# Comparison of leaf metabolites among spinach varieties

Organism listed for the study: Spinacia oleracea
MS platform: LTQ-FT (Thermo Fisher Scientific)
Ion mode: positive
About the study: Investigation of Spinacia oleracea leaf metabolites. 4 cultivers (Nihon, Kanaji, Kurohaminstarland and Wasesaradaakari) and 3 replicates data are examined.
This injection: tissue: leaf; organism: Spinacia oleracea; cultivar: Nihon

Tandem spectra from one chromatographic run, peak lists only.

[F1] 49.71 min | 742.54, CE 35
601.48 [100.0]

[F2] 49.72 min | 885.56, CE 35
547.25 [60.8]
575.17 [3.1]
579.40 [5.7]
606.62 [8.4]
607.24 [100.0]
857.57 [19.2]

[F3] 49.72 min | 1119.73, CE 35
589.36 [29.2]
676.61 [20.0]
737.29 [18.4]
740.65 [14.1]
768.33 [20.7]
769.27 [23.7]
782.34 [17.9]
829.98 [29.2]
834.38 [13.7]
859.35 [16.1]
866.39 [13.9]
877.83 [95.8]
880.73 [39.5]
893.98 [13.5]
936.19 [16.3]
949.63 [15.9]
957.37 [19.8]
963.38 [12.6]
980.69 [35.0]
989.82 [24.0]
1013.84 [17.1]
1034.60 [43.4]
1062.64 [17.3]
1075.67 [39.2]
1083.83 [15.0]
1089.68 [32.3]
1091.68 [100.0]
1102.91 [21.6]

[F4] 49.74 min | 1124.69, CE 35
863.74 [1.3]
864.56 [1.5]
899.58 [1.1]
967.41 [1.3]
994.38 [1.0]
995.68 [6.3]
1038.66 [3.7]
1062.73 [1.5]
1066.52 [100.0]
1067.48 [2.1]
1096.58 [3.6]
1106.08 [5.8]
1106.68 [17.9]

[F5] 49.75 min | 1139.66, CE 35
879.42 [1.4]
914.33 [1.2]
1010.58 [4.2]
1053.57 [2.9]
1081.55 [100.0]
1082.48 [1.1]
1111.65 [2.5]
1121.54 [38.0]

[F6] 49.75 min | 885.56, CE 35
547.26 [57.4]
575.14 [2.6]
579.30 [6.0]
607.15 [100.0]
825.55 [1.5]
857.64 [18.2]

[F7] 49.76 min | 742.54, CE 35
601.39 [100.0]

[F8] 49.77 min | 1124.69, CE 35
864.47 [1.7]
899.55 [1.2]
949.57 [1.3]
995.52 [6.1]
1038.60 [4.0]
1062.55 [1.4]
1066.53 [100.0]
1067.53 [2.3]
1096.75 [3.2]
1106.61 [24.3]

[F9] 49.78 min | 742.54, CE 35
601.39 [100.0]

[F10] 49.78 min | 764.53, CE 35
278.17 [9.1]
308.38 [13.6]
336.23 [8.5]
359.30 [11.2]
442.37 [30.2]
442.98 [10.1]
469.60 [12.8]
471.31 [13.0]
482.47 [19.5]
493.42 [24.4]
511.50 [16.9]
553.27 [56.2]
567.34 [29.2]
585.43 [98.4]
587.48 [12.6]
591.96 [10.8]
597.62 [8.3]
601.35 [23.8]
602.24 [18.0]
623.28 [83.1]
641.53 [7.9]
686.54 [13.4]
688.46 [12.6]
718.27 [13.3]
721.39 [100.0]
729.14 [15.2]
734.59 [12.7]
746.62 [39.2]

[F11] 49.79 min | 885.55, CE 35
547.27 [62.7]
575.27 [3.4]
579.33 [6.1]
606.60 [12.7]
607.23 [100.0]
825.49 [1.3]
857.54 [20.1]

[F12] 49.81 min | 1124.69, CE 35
864.56 [1.5]
899.50 [1.3]
949.57 [1.2]
994.74 [2.0]
995.66 [6.5]
1038.65 [3.7]
1062.75 [1.5]
1065.66 [9.7]
1066.60 [100.0]
1067.55 [1.7]
1096.62 [3.8]
1106.60 [24.8]

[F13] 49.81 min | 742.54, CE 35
601.42 [100.0]

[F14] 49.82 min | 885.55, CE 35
547.22 [53.1]
575.35 [2.8]
579.26 [4.7]
607.21 [100.0]
825.51 [1.3]
857.54 [19.6]

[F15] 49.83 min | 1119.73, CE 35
408.53 [37.4]
491.53 [18.1]
506.49 [12.8]
543.37 [17.1]
575.70 [19.6]
602.30 [17.1]
655.24 [24.0]
737.09 [46.2]
744.47 [34.1]
750.77 [25.4]
759.21 [38.3]
763.35 [20.0]
781.67 [40.7]
799.43 [18.0]
833.64 [20.9]
869.49 [15.6]
877.59 [15.1]
878.48 [19.2]
909.26 [18.5]
910.52 [28.3]
948.24 [37.8]
962.70 [35.5]
976.50 [14.9]
1003.49 [16.0]
1061.21 [20.6]
1075.57 [45.3]
1091.56 [100.0]
1092.45 [40.5]

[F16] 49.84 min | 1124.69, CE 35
864.52 [1.7]
882.57 [1.4]
899.53 [1.4]
994.54 [1.7]
995.64 [5.6]
1038.60 [3.9]
1062.71 [1.7]
1065.80 [10.5]
1066.61 [100.0]
1067.64 [1.7]
1096.63 [4.0]
1106.62 [28.1]

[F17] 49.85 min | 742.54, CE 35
601.43 [100.0]

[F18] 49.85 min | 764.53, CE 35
439.46 [8.5]
441.28 [4.3]
442.27 [16.9]
455.66 [5.0]
462.93 [6.0]
469.29 [6.8]
487.47 [7.5]
500.35 [4.3]
501.48 [11.5]
504.52 [6.8]
543.48 [4.7]
553.40 [24.0]
554.02 [6.8]
585.32 [88.6]
587.45 [6.1]
601.49 [10.4]
623.45 [44.5]
637.33 [9.8]
666.71 [9.7]
707.82 [5.6]
711.36 [4.8]
715.77 [4.5]
718.44 [5.3]
721.44 [100.0]
728.21 [5.9]
729.89 [11.3]
736.02 [8.1]
746.38 [4.6]

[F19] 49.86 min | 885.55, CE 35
547.32 [54.7]
575.32 [2.8]
579.32 [5.4]
607.21 [100.0]
825.48 [1.1]
857.53 [20.8]

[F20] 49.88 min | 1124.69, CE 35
863.43 [1.6]
864.56 [2.1]
899.65 [1.9]
949.70 [1.6]
994.57 [3.2]
995.57 [8.4]
1037.60 [1.1]
1038.55 [4.9]
1062.71 [1.7]
1065.87 [45.8]
1066.67 [100.0]
1067.63 [1.3]
1096.73 [3.8]
1105.76 [9.4]
1106.64 [25.5]

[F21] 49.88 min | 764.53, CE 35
261.11 [9.9]
288.90 [7.1]
335.31 [7.6]
372.98 [9.1]
401.52 [8.6]
440.37 [9.8]
441.52 [9.0]
466.91 [6.6]
515.36 [6.4]
520.49 [6.3]
539.23 [13.0]
567.37 [22.9]
585.44 [100.0]
601.44 [13.9]
622.18 [9.4]
623.40 [44.8]
630.48 [8.9]
663.24 [8.6]
685.12 [7.5]
710.36 [9.4]
714.26 [8.0]
721.18 [41.2]
721.80 [23.2]
728.64 [18.6]
737.14 [7.0]
740.75 [6.4]
746.30 [6.9]
747.35 [8.1]

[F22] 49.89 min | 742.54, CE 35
601.44 [100.0]

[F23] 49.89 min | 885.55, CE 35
547.29 [55.7]
575.25 [2.3]
579.30 [4.7]
607.17 [100.0]
857.62 [18.5]

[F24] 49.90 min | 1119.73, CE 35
315.26 [18.9]
654.29 [21.2]
698.45 [17.4]
719.77 [15.4]
723.06 [36.5]
746.42 [14.8]
753.42 [24.4]
765.53 [13.9]
767.51 [15.0]
781.82 [14.2]
833.54 [22.8]
876.79 [12.0]
877.68 [38.1]
902.57 [39.8]
912.52 [18.4]
914.76 [17.2]
955.50 [25.7]
958.58 [18.5]
962.72 [29.9]
1008.52 [51.4]
1009.67 [24.3]
1013.91 [11.2]
1061.80 [27.6]
1075.43 [62.0]
1076.06 [14.5]
1091.53 [100.0]
1092.91 [23.9]
1101.85 [12.8]

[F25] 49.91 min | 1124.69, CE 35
863.45 [1.8]
864.62 [1.9]
898.61 [1.2]
899.59 [1.4]
949.61 [1.4]
994.63 [3.8]
995.65 [6.9]
1037.68 [1.9]
1038.59 [4.0]
1062.71 [1.8]
1065.67 [50.7]
1066.59 [100.0]
1067.54 [1.1]
1095.59 [2.1]
1096.69 [4.5]
1105.59 [10.3]
1106.58 [26.6]

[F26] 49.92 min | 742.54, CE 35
601.42 [100.0]

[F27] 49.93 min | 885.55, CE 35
547.32 [58.2]
575.32 [3.4]
579.27 [5.3]
606.26 [5.2]
607.23 [100.0]
825.51 [1.5]
857.52 [19.0]

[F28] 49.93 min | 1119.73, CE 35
359.26 [16.9]
392.17 [16.5]
683.40 [23.8]
705.65 [17.6]
719.53 [23.8]
722.56 [23.4]
744.58 [27.6]
795.40 [20.5]
799.66 [19.3]
841.36 [36.7]
877.47 [28.6]
878.55 [27.9]
896.26 [21.7]
963.56 [59.5]
972.64 [20.1]
979.26 [16.5]
1007.88 [30.2]
1008.85 [72.6]
1009.79 [20.5]
1047.82 [15.0]
1057.63 [22.9]
1061.74 [73.7]
1076.04 [66.0]
1077.08 [23.5]
1089.64 [74.9]
1090.87 [51.6]
1091.82 [100.0]
1092.60 [28.1]

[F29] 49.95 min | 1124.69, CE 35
864.42 [1.7]
899.59 [1.6]
949.57 [1.4]
994.84 [1.4]
995.70 [5.9]
1038.63 [3.3]
1062.66 [1.1]
1066.52 [100.0]
1067.62 [1.2]
1096.60 [3.6]
1106.62 [23.9]

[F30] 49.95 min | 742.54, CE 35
601.36 [100.0]

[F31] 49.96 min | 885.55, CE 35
547.22 [59.0]
575.34 [3.7]
579.22 [6.9]
607.17 [100.0]
825.54 [1.7]
857.55 [18.8]

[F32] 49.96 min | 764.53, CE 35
260.18 [18.8]
285.28 [11.9]
309.49 [18.0]
333.11 [15.5]
344.11 [20.1]
431.42 [12.5]
439.38 [17.2]
448.29 [13.1]
455.06 [21.5]
465.49 [13.6]
469.08 [13.2]
475.30 [11.6]
484.43 [19.0]
496.97 [30.1]
553.18 [44.4]
585.37 [100.0]
600.59 [12.5]
623.59 [29.7]
641.38 [21.3]
670.47 [20.6]
710.83 [16.8]
718.01 [27.1]
721.05 [88.4]
721.67 [91.3]
722.53 [14.0]
729.00 [15.7]
732.45 [23.9]
746.03 [39.4]

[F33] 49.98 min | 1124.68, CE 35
864.43 [1.6]
882.53 [1.1]
899.57 [1.5]
949.69 [1.2]
994.71 [2.4]
995.56 [6.0]
1037.58 [1.0]
1038.55 [4.3]
1062.78 [1.3]
1065.80 [14.0]
1066.60 [100.0]
1096.58 [4.5]
1106.59 [28.2]

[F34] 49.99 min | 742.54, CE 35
601.43 [100.0]

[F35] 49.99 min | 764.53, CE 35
325.87 [12.8]
341.47 [10.4]
357.30 [6.2]
439.34 [13.1]
456.41 [9.6]
476.07 [10.8]
481.39 [5.1]
493.37 [8.8]
547.46 [7.1]
548.40 [6.3]
567.25 [5.0]
578.50 [5.5]
585.40 [75.1]
601.63 [13.2]
612.83 [5.5]
623.42 [41.6]
666.56 [12.4]
670.64 [8.0]
687.83 [10.0]
705.37 [6.6]
721.28 [100.0]
723.03 [10.1]
728.35 [8.4]
729.19 [6.4]
744.28 [6.6]
745.94 [17.1]
746.58 [11.0]
747.42 [5.9]

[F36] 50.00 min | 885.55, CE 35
547.27 [59.7]
575.31 [3.3]
579.34 [4.9]
607.19 [100.0]
825.62 [1.1]
857.56 [17.0]

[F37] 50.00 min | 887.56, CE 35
531.30 [5.1]
547.30 [4.1]
548.36 [15.0]
549.33 [10.7]
559.20 [1.6]
580.41 [1.6]
581.30 [1.1]
591.31 [100.0]
606.69 [1.1]
607.34 [8.0]
608.26 [26.9]
609.23 [65.1]
859.51 [9.7]
868.83 [5.3]
869.49 [23.5]

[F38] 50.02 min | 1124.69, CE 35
863.38 [1.1]
864.40 [2.0]
899.63 [1.5]
949.48 [1.2]
967.54 [1.0]
995.57 [5.5]
1038.61 [4.6]
1062.56 [1.3]
1066.52 [100.0]
1067.43 [1.3]
1096.54 [3.2]
1106.60 [25.3]

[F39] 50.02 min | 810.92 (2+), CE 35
308.31 [3.3]
421.16 [2.0]
456.26 [1.7]
538.15 [1.6]
665.82 [10.6]
666.45 [5.3]
680.02 [56.1]
680.91 [5.1]
722.37 [7.8]
723.06 [5.0]
727.38 [3.2]
728.05 [1.8]
736.53 [100.0]
737.40 [5.8]
780.24 [2.1]
788.05 [18.0]
788.85 [2.8]
792.77 [3.1]
793.55 [9.9]
994.38 [3.2]
995.38 [2.1]
1065.54 [7.0]
1066.43 [3.3]
1164.52 [20.9]
1165.52 [11.1]
1166.60 [1.6]
1221.51 [9.3]
1222.48 [4.5]

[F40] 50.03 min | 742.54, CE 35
601.37 [100.0]

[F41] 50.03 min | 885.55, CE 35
547.26 [54.8]
575.39 [2.3]
579.25 [5.3]
607.23 [100.0]
857.55 [18.1]

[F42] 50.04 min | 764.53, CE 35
320.14 [4.9]
335.18 [10.5]
349.32 [4.9]
368.34 [4.0]
389.14 [7.8]
397.28 [4.7]
425.34 [4.2]
487.80 [4.6]
502.36 [9.4]
504.39 [8.6]
525.51 [4.8]
553.31 [6.3]
567.50 [14.1]
579.97 [11.4]
585.34 [100.0]
587.46 [8.7]
601.40 [12.7]
605.55 [4.0]
623.36 [19.3]
630.36 [4.1]
636.22 [6.2]
648.09 [15.7]
670.39 [6.4]
688.50 [5.2]
707.90 [6.2]
721.33 [80.1]
729.65 [8.3]
746.30 [18.9]

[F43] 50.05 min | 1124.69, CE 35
864.53 [2.0]
899.36 [2.0]
949.53 [1.1]
994.64 [1.1]
995.58 [7.0]
1038.60 [2.7]
1062.65 [1.4]
1066.51 [100.0]
1067.54 [1.8]
1096.65 [3.6]
1106.65 [24.6]

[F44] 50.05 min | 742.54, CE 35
601.38 [100.0]

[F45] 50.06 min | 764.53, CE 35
269.06 [5.0]
315.27 [5.1]
320.99 [6.5]
355.36 [11.7]
361.20 [5.5]
407.42 [7.8]
442.68 [17.9]
493.36 [6.9]
504.15 [11.1]
511.56 [7.5]
521.42 [4.8]
549.80 [5.5]
553.30 [14.4]
567.43 [12.9]
569.49 [5.9]
585.33 [93.6]
587.52 [14.1]
592.58 [6.9]
599.59 [8.5]
623.51 [26.7]
718.05 [17.4]
721.30 [100.0]
722.25 [13.9]
728.33 [22.1]
729.42 [14.2]
737.56 [6.1]
743.67 [19.7]
748.84 [9.5]

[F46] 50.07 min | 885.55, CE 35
515.27 [1.1]
531.23 [6.9]
547.35 [6.9]
548.26 [15.6]
549.23 [11.7]
559.35 [1.9]
580.09 [1.1]
591.18 [100.0]
607.30 [7.1]
608.40 [30.6]
609.25 [52.4]
859.43 [7.7]
869.35 [30.5]

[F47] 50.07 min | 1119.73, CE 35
475.28 [13.4]
544.40 [17.9]
607.31 [12.1]
624.40 [12.3]
655.39 [21.1]
673.36 [15.5]
705.82 [25.5]
749.53 [31.5]
763.43 [24.9]
767.89 [18.1]
796.49 [32.1]
828.60 [28.5]
878.53 [56.4]
880.29 [26.9]
893.49 [17.1]
910.55 [17.4]
961.96 [16.0]
962.82 [46.6]
977.75 [17.5]
988.87 [32.1]
1008.84 [14.3]
1009.77 [42.2]
1061.52 [32.1]
1075.97 [81.5]
1089.45 [19.4]
1090.97 [45.7]
1091.64 [100.0]
1092.42 [68.1]

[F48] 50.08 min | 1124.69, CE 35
864.53 [2.3]
949.64 [1.9]
994.87 [1.7]
995.60 [5.7]
1038.56 [4.3]
1062.59 [1.6]
1065.88 [13.5]
1066.61 [100.0]
1067.48 [2.7]
1096.69 [4.6]
1106.58 [27.5]
1107.55 [1.2]

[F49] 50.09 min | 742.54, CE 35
601.38 [100.0]

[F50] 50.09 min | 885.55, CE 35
547.22 [59.0]
575.27 [4.0]
579.38 [5.7]
606.34 [5.6]
607.25 [100.0]
825.49 [1.5]
857.56 [15.8]

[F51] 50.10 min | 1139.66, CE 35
914.49 [1.4]
1010.70 [3.1]
1053.61 [2.4]
1081.54 [100.0]
1082.44 [1.3]
1111.57 [1.6]
1121.59 [37.4]
